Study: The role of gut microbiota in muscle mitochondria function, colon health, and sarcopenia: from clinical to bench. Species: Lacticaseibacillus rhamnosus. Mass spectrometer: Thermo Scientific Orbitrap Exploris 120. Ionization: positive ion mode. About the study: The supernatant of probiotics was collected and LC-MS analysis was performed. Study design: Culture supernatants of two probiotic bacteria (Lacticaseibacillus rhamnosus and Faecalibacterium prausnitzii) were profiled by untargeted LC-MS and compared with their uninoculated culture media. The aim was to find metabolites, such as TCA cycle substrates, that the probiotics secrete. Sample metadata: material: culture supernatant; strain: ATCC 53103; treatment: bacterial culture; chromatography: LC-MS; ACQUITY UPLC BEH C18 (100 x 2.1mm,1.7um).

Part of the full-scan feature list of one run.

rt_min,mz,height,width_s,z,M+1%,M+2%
0.60,758.5,3.4e6,7,-,-,-
0.60,775.0,3.0e6,4,-,-,-
0.60,758.8,2.7e6,7,-,-,-
0.60,578.3,1.5e6,3,-,-,-
0.60,1038.0,1.4e6,5,-,-,-
0.61,725.0,7.1e6,5,-,-,-
0.61,84.5,6.2e6,5,-,-,-
0.61,711.5,6.2e6,4,1,47,-
0.61,689.5,6.1e6,5,-,-,-
0.61,675.4,4.7e6,3,-,-,-
0.61,731.5,3.0e6,4,-,-,-
0.62,453.2,3.3e6,3,-,-,-
0.63,760.0,7.9e6,3,-,-,-
0.63,415.3,6.5e6,3,-,-,-
0.63,544.3,6.4e6,8,-,-,-
0.63,796.5,5.4e6,4,-,-,-
0.63,712.0,5.1e6,5,-,-,-
0.63,818.5,4.9e6,5,-,-,-
0.63,775.5,4.5e6,5,-,-,-
0.63,675.9,3.6e6,5,-,-,-
0.63,776.0,2.9e6,3,-,-,-
0.64,733.5,7.3e6,4,-,-,-
0.64,89.4,6.9e6,4,-,-,-
0.64,719.5,5.4e6,5,-,-,-
0.64,497.2,5.1e6,3,-,-,-
0.64,697.9,4.5e6,3,-,-,-
0.64,819.0,4.1e6,4,-,-,-
0.64,543.3,3.8e6,5,-,-,-
0.64,798.5,3.4e6,15,-,-,-
0.64,796.0,2.9e6,5,-,-,-
0.64,211.1,2.8e6,5,-,-,-
0.65,459.3,6.7e6,2,-,-,-
0.65,734.0,6.4e6,5,-,-,-
0.65,588.4,6.3e6,5,-,-,-
0.65,91.8,6.2e6,3,-,-,-
0.65,228.1,4.6e6,3,-,-,-
0.65,557.4,4.1e6,5,-,-,-
0.65,841.1,3.7e6,4,-,-,-
0.66,557.0,5.9e6,3,-,-,-
0.66,720.0,5.3e6,5,-,-,-
0.66,86.1,1.1e6,3,-,-,-
0.67,572.4,7.6e6,5,-,-,-
0.67,541.3,6.9e6,5,-,-,-
0.67,756.0,6.5e6,5,-,-,-
0.67,820.5,4.8e6,5,-,-,-
0.67,819.5,4.6e6,5,-,-,-
0.67,841.6,3.9e6,7,-,-,-
0.67,778.5,3.8e6,4,-,-,-
0.67,262.1,3.1e6,3,-,-,-
0.67,840.6,3.0e6,5,-,-,-
0.67,590.4,2.9e6,4,-,-,-
0.69,94.3,6.7e6,4,-,-,-
0.69,632.4,6.0e6,5,-,-,-
0.69,96.7,4.6e6,4,-,-,-
0.69,884.6,4.1e6,3,-,-,-
0.69,842.5,4.0e6,4,-,-,-
0.69,669.3,3.5e6,6,-,-,-
0.69,799.0,2.2e6,10,-,-,-
0.70,592.4,7.7e6,5,1,40,-
0.70,800.0,6.9e6,4,-,-,-
0.70,676.4,4.7e6,5,-,-,-
0.70,547.3,3.3e6,4,-,-,-
0.70,820.0,2.3e6,5,-,-,-
0.71,585.3,6.6e6,5,-,-,-
0.71,137.1,4.3e6,3,-,-,-
0.71,891.6,3.8e6,6,-,-,-
0.71,96.8,3.1e6,9,-,-,-
0.71,880.1,3.0e6,5,-,-,-
0.71,1069.3,1.8e6,3,-,-,-
0.71,225.1,1.7e6,5,-,-,-
0.72,858.1,6.8e6,11,-,-,-
0.72,72.2,6.1e6,5,-,-,-
0.72,863.6,2.8e6,13,1,84,-
0.72,578.0,2.6e6,7,-,-,-
0.72,634.4,2.4e6,4,-,-,-
0.72,261.1,2.3e6,5,-,-,-
0.72,132.1,2.1e6,15,-,-,-
0.72,577.0,1.9e6,6,-,-,-
0.72,338.2,1.8e6,3,-,-,-
0.72,467.3,1.7e6,5,-,-,-
0.73,355.7,4.6e6,4,-,-,-
0.73,242.1,4.1e6,5,-,-,-
0.73,892.1,3.9e6,4,-,-,-
0.73,251.1,3.2e6,5,-,-,-
0.73,347.2,2.7e6,6,-,-,-
0.73,577.7,2.3e6,5,-,-,-
0.74,164.1,6.2e6,6,-,-,-
0.74,1092.2,1.3e6,6,-,-,-
0.76,629.3,5.4e6,6,-,-,-
0.76,636.4,5.0e6,7,-,-,-
0.76,77.0,4.3e6,7,-,-,-
0.76,885.6,2.6e6,10,1,68,-
0.76,899.6,2.5e6,8,-,-,-
0.76,943.6,2.2e6,5,-,-,-
0.76,675.4,2.1e6,8,-,-,-
0.76,750.4,1.5e6,5,-,-,-
0.77,792.5,8.1e6,3,-,-,-
0.77,921.1,3.5e6,3,-,-,-
0.77,921.6,2.6e6,3,-,-,-
0.77,713.3,2.6e6,7,-,-,-
0.77,285.1,1.3e6,5,-,-,-
0.77,710.5,1.3e6,7,-,-,-
0.79,870.1,6.0e6,9,-,-,-
0.79,166.1,3.2e6,5,-,-,-
0.79,84.1,2.2e6,7,-,-,-
0.79,303.1,1.6e6,10,-,-,-
0.79,509.8,1.0e6,3,-,-,-
0.80,878.6,7.8e6,13,-,-,-
0.80,901.6,5.8e6,11,-,-,-
0.80,720.4,5.4e6,5,-,-,-
0.80,673.3,5.3e6,6,-,-,-
0.80,844.0,4.3e6,11,-,-,-
0.80,72.6,4.2e6,6,-,-,-
0.80,807.5,3.9e6,5,-,-,-
0.80,701.4,3.6e6,3,-,-,-
0.80,808.0,3.3e6,10,-,-,-
0.80,880.6,2.8e6,15,-,-,-
0.80,99.2,2.6e6,11,-,-,-
0.80,213.1,2.6e6,5,-,-,-
0.80,763.5,2.6e6,5,-,-,-
0.80,182.1,2.2e6,3,-,-,-
0.80,885.1,1.8e6,5,1,83,-
0.81,879.1,7.8e6,11,1,85,-
0.81,901.1,6.4e6,3,1,77,-
0.81,913.6,6.1e6,13,-,-,-
0.81,865.6,4.8e6,9,-,-,-
0.81,81.9,4.4e6,6,-,-,-
0.81,757.4,3.6e6,5,1,33,-
0.81,188.1,3.4e6,3,-,-,-
0.81,229.1,3.3e6,3,-,-,-
0.81,907.1,3.1e6,5,-,-,-
0.81,214.1,2.9e6,4,-,-,-
0.81,929.1,2.7e6,4,-,-,-
0.81,887.1,1.6e6,9,-,-,-
0.81,822.5,1.5e6,7,-,-,-
0.81,722.4,1.4e6,5,-,-,-
0.81,86.1,1.1e6,14,-,-,-
0.82,928.6,3.2e6,5,-,-,-
0.82,583.4,1.4e6,9,-,-,-
0.82,97.1,1.1e6,5,-,-,-
0.83,592.1,3.3e6,8,-,-,-
0.83,607.7,3.2e6,7,-,-,-
0.83,902.6,2.8e6,9,-,-,-
0.83,776.5,1.9e6,15,-,-,-
0.83,754.5,1.8e6,14,-,-,-
0.84,892.1,6.0e6,8,-,-,-
0.84,301.1,5.7e6,4,-,-,-
0.84,900.6,5.6e6,11,-,-,-
0.84,607.1,5.5e6,11,-,-,-
0.84,629.7,5.2e6,5,-,-,-
0.84,607.4,4.9e6,7,-,-,-
0.84,724.5,4.8e6,9,-,-,-
0.84,866.1,4.7e6,7,-,-,-
0.84,843.5,4.6e6,12,-,-,-
0.84,891.6,4.5e6,4,-,-,-
0.84,923.6,4.5e6,9,1,46,-
0.84,807.5,4.2e6,2,-,-,-
0.84,717.4,3.8e6,11,-,-,-
0.84,162.1,3.8e6,9,-,-,-
0.84,922.6,3.7e6,19,-,-,-
0.84,808.5,3.5e6,10,1,59,-
0.84,561.3,3.3e6,6,-,-,-
0.84,591.7,2.7e6,6,-,-,-
0.84,144.1,2.7e6,9,-,-,-
0.84,830.0,2.5e6,11,-,-,-
0.84,101.6,2.4e6,10,-,-,-
0.84,99.2,2.0e6,5,-,-,-
0.84,70.1,1.9e6,5,-,-,-
0.84,583.0,1.7e6,11,-,-,-
0.84,866.6,1.6e6,8,-,-,-
0.84,230.1,1.4e6,3,-,-,-
0.84,104.1,1.4e6,10,-,-,-
0.84,719.4,1.0e6,4,-,-,-
0.84,909.1,8.4e5,9,-,-,-
0.85,349.2,7.2e6,7,-,-,-
0.85,86.7,6.7e6,9,-,-,-
0.85,391.7,4.4e6,5,-,-,-
0.85,340.2,4.2e6,3,-,-,-
0.85,77.5,3.2e6,6,-,-,-
0.85,622.1,3.1e6,14,-,-,-
0.85,209.1,2.8e6,5,-,-,-
0.85,606.7,2.6e6,15,-,-,-
0.85,86.8,2.2e6,11,-,-,-
0.85,592.7,2.0e6,11,-,-,-
0.85,777.0,1.7e6,11,-,-,-
0.86,226.1,3.9e6,5,-,-,-
0.86,113.1,1.7e6,3,-,-,-
0.86,297.1,1.0e6,5,-,-,-
0.87,801.4,2.4e6,11,-,-,-
0.88,259.1,3.4e6,5,-,-,-
0.88,888.1,2.9e6,13,-,-,-
0.88,644.4,2.8e6,4,-,-,-
0.88,908.6,1.6e6,9,-,-,-
0.88,757.5,1.1e6,6,-,-,-
0.90,311.1,5.2e6,4,-,-,-
0.90,200.1,3.4e6,9,-,-,-
0.90,894.6,2.4e6,6,-,-,-
0.90,936.1,2.4e6,8,-,-,-
0.90,140.1,1.9e6,5,-,-,-
0.90,597.7,1.7e6,10,-,-,-
0.90,91.7,1.5e6,9,-,-,-
0.90,137.1,7.5e5,5,-,-,-
0.91,267.1,3.9e6,5,-,-,-
0.91,146.1,3.3e6,8,-,-,-
0.91,887.6,3.3e6,10,-,-,-
0.91,228.1,2.4e6,5,-,-,-
0.91,600.4,2.0e6,4,-,-,-
0.91,227.1,1.4e6,3,-,-,-
0.92,282.1,4.8e6,5,-,-,-
0.92,621.7,4.5e6,13,-,-,-
0.92,489.2,2.2e6,3,-,-,-
0.93,960.1,6.7e6,10,-,-,-
0.93,82.3,5.5e6,7,-,-,-
0.93,761.4,5.4e6,7,-,-,-
0.93,924.1,3.7e6,10,-,-,-
0.93,91.6,3.3e6,7,-,-,-
0.93,935.6,3.0e6,14,-,-,-
0.93,945.6,2.9e6,21,-,-,-
0.93,853.5,1.7e6,7,-,-,-
0.94,768.5,4.3e6,6,1,49,-
0.94,621.4,3.2e6,10,-,-,-
0.94,593.1,7.2e5,5,-,-,-
0.94,72.0,5.4e5,3,-,-,-
0.95,612.4,2.2e6,4,-,-,-
0.95,888.6,1.9e6,4,-,-,-
0.95,626.4,1.2e6,3,-,-,-
0.96,982.6,1.5e6,6,-,-,-
0.97,211.1,5.0e6,7,-,-,-
0.97,621.1,2.9e6,19,-,-,-
0.98,615.4,2.8e6,3,-,-,-
0.98,909.6,2.4e6,13,-,-,-
0.98,659.4,2.3e6,4,-,-,-
0.98,615.1,2.1e6,6,-,-,-
0.98,629.7,2.1e6,15,-,-,-
0.98,71.7,1.3e6,9,-,-,-
0.98,73.3,1.1e6,5,-,-,-
0.98,106.5,9.4e5,15,-,-,-
1.00,745.4,7.2e6,9,-,-,-
1.00,856.6,4.3e6,8,-,-,-
1.00,644.8,3.6e6,5,-,-,-
1.00,923.1,3.4e6,11,-,-,-
1.00,852.5,3.1e6,6,-,-,-
1.00,845.4,2.9e6,6,1,39,-
1.00,171.1,2.6e6,3,-,-,-
1.00,82.3,2.2e6,3,-,-,-
1.00,431.7,2.2e6,7,-,-,-
1.00,193.2,2.0e6,7,-,-,-
1.00,87.2,1.9e6,8,-,-,-
1.00,929.6,1.6e6,13,-,-,-
1.00,1041.6,1.4e6,3,-,-,-
1.00,157.1,1.3e6,3,-,-,-
1.00,637.4,1.3e6,4,-,-,-
1.00,946.6,1.2e6,12,-,-,-
1.00,813.5,1.1e6,5,-,-,-
1.00,72.0,7.1e5,3,-,-,-
1.00,87.2,6.6e5,7,-,-,-
1.01,946.1,2.1e6,13,-,-,-
1.01,297.2,1.6e6,9,-,-,-
1.02,553.3,6.4e6,3,-,-,-
1.02,520.8,6.3e6,3,-,-,-
1.02,151.1,5.2e6,3,-,-,-
1.02,901.1,3.2e6,9,-,-,-
1.02,979.6,1.8e6,13,-,-,-
1.02,128.1,1.6e6,3,-,-,-
1.03,175.1,7.2e6,3,-,-,-
1.03,257.1,4.9e6,6,-,-,-
1.03,947.6,3.0e6,3,-,-,-
1.04,928.6,1.4e6,12,-,-,-
1.04,967.1,1.3e6,3,-,-,-
1.05,805.4,4.0e6,7,1,55,-
1.05,833.5,3.6e6,4,-,-,-
1.05,944.6,3.0e6,7,-,-,-
1.05,879.1,3.0e6,9,-,-,-
1.05,889.4,2.8e6,7,-,-,-
1.05,179.2,2.6e6,7,-,-,-
1.05,694.4,2.5e6,7,-,-,-
1.05,958.1,2.2e6,18,-,-,-
1.05,874.1,2.0e6,10,-,-,-
1.05,849.6,1.2e6,9,-,-,-
1.05,602.4,1.2e6,5,-,-,-
1.05,910.6,1.1e6,14,-,-,-
1.05,844.5,1.1e6,18,-,-,-
1.05,1004.6,1.1e6,5,-,-,-
1.05,656.1,1.0e6,9,-,-,-
1.05,1023.6,9.6e5,5,-,-,-
1.05,929.1,9.1e5,12,-,-,-
1.05,110.1,9.1e5,6,-,-,-
1.05,968.6,8.6e5,7,-,-,-
1.05,76.9,8.3e5,7,-,-,-
1.05,757.4,7.5e5,7,-,-,-
1.05,610.1,7.3e5,4,-,-,-
1.06,435.3,4.6e6,9,-,-,-
1.06,630.1,2.6e6,13,-,-,-
1.06,403.7,2.1e6,12,-,-,-
1.06,936.1,2.0e6,3,-,-,-
1.06,627.4,1.5e6,13,-,-,-
1.06,613.1,1.1e6,6,-,-,-
1.06,220.1,5.9e5,6,-,-,-
1.07,916.1,6.0e6,5,-,-,-
1.07,636.8,4.1e6,7,-,-,-
1.07,636.4,3.9e6,14,-,-,-
1.07,635.7,3.1e6,23,-,-,-
1.07,902.1,2.4e6,5,-,-,-
1.07,617.1,2.3e6,5,-,-,-
1.07,402.8,1.9e6,5,-,-,-
1.07,615.4,1.9e6,7,-,-,-
1.07,938.6,1.9e6,15,-,-,-
1.07,776.5,1.5e6,14,-,-,-
1.07,96.5,1.3e6,7,-,-,-
1.07,583.0,1.1e6,4,-,-,-
1.07,71.7,9.9e5,11,-,-,-
1.07,604.4,9.3e5,4,-,-,-
1.07,652.1,7.4e5,5,-,-,-
1.07,96.6,5.6e5,4,-,-,-
1.08,693.4,6.2e6,13,-,-,-
1.08,644.4,3.9e6,11,-,-,-
1.08,650.8,2.9e6,14,-,-,-
1.08,675.8,2.6e6,16,-,-,-
1.08,865.6,2.4e6,17,1,80,-
1.08,833.5,2.1e6,4,-,-,-
1.08,637.1,1.9e6,23,-,-,-
1.08,213.1,1.7e6,9,-,-,-
1.08,980.1,1.6e6,9,-,-,-
1.08,830.0,1.2e6,11,-,-,-
1.08,973.6,1.1e6,7,-,-,-
1.09,646.4,3.3e6,14,-,-,-
1.09,154.1,2.3e6,4,-,-,-
1.09,896.5,1.8e6,10,-,-,-
1.09,358.2,1.3e6,8,-,-,-
1.09,615.1,1.1e6,11,-,-,-
1.09,256.1,1.1e6,3,-,-,-
1.09,622.4,9.7e5,15,-,-,-
1.09,305.1,9.6e5,7,-,-,-
1.09,76.9,7.6e5,3,-,-,-
1.09,100.1,6.3e5,15,-,-,-
1.09,952.6,4.9e5,4,-,-,-
1.11,137.0,4.6e6,5,-,-,-
1.11,878.6,3.1e6,5,-,-,-
1.11,844.0,2.5e6,6,-,-,-
1.11,930.3,1.3e6,3,-,-,-
1.11,951.1,1.1e6,7,-,-,-
1.11,253.1,1.1e6,6,-,-,-
1.11,637.4,1.1e6,8,-,-,-
1.11,973.1,9.6e5,14,-,-,-
1.12,660.8,7.4e6,15,-,-,-
1.12,341.2,2.0e6,9,-,-,-
1.12,283.1,1.6e6,7,-,-,-
1.12,655.8,1.2e6,6,-,-,-
1.12,945.3,1.1e6,9,-,-,-
1.12,930.0,1.0e6,17,-,-,-
1.12,74.9,9.7e5,9,-,-,-
1.12,944.0,8.2e5,5,-,-,-
1.12,86.1,7.7e5,3,-,-,-
1.12,805.0,6.8e5,11,-,-,-
1.12,171.1,5.1e5,5,-,-,-
1.13,152.1,4.9e6,4,-,-,-
1.13,229.1,2.2e6,7,-,-,-
1.13,936.1,1.9e6,3,-,-,-
1.13,688.8,1.4e6,10,-,-,-
1.13,363.2,7.9e5,6,-,-,-
1.13,954.1,6.5e5,3,-,-,-
1.13,218.1,6.4e5,5,-,-,-
1.14,195.1,1.9e6,5,-,-,-
1.15,414.8,5.3e6,11,-,-,-
1.15,665.8,3.9e6,16,-,-,-
1.15,457.3,3.0e6,5,-,-,-
1.15,650.4,2.8e6,17,-,-,-
1.15,820.5,2.7e6,16,-,-,-
1.15,916.6,2.2e6,6,-,-,-
1.15,415.3,2.2e6,11,-,-,-
1.15,641.8,2.0e6,5,-,-,-
1.15,119.1,1.7e6,3,-,-,-
1.15,930.3,1.6e6,5,-,-,-
1.15,612.7,1.6e6,11,-,-,-
1.15,120.1,1.6e6,5,-,-,-
1.15,799.0,1.6e6,24,-,-,-
1.15,475.7,1.4e6,9,-,-,-
1.15,437.3,1.3e6,11,-,-,-
1.15,597.7,1.1e6,16,-,-,-
1.15,918.1,1.0e6,5,-,-,-
1.15,254.1,1.0e6,6,-,-,-
1.15,90.1,9.3e5,7,-,-,-
1.15,258.1,8.2e5,7,-,-,-
1.15,894.6,7.4e5,5,-,-,-
1.15,588.4,7.1e5,8,-,-,-
1.16,913.5,7.8e6,10,-,-,-
1.16,184.1,6.6e6,5,-,-,-
1.16,1003.6,5.0e6,15,-,-,-
1.16,377.7,3.8e6,12,-,-,-
1.16,651.1,3.8e6,17,-,-,-
1.16,636.1,3.2e6,13,-,-,-
1.16,661.1,2.9e6,11,-,-,-
1.16,102.1,2.9e6,9,-,-,-
1.16,651.4,2.8e6,17,-,-,-
1.16,479.3,2.7e6,13,-,-,-
1.16,901.1,2.7e6,10,-,-,-
1.16,916.1,2.7e6,6,1,35,-
1.16,945.1,1.7e6,27,-,-,-
1.16,930.6,1.7e6,5,-,-,-
1.16,194.1,1.2e6,3,-,-,-
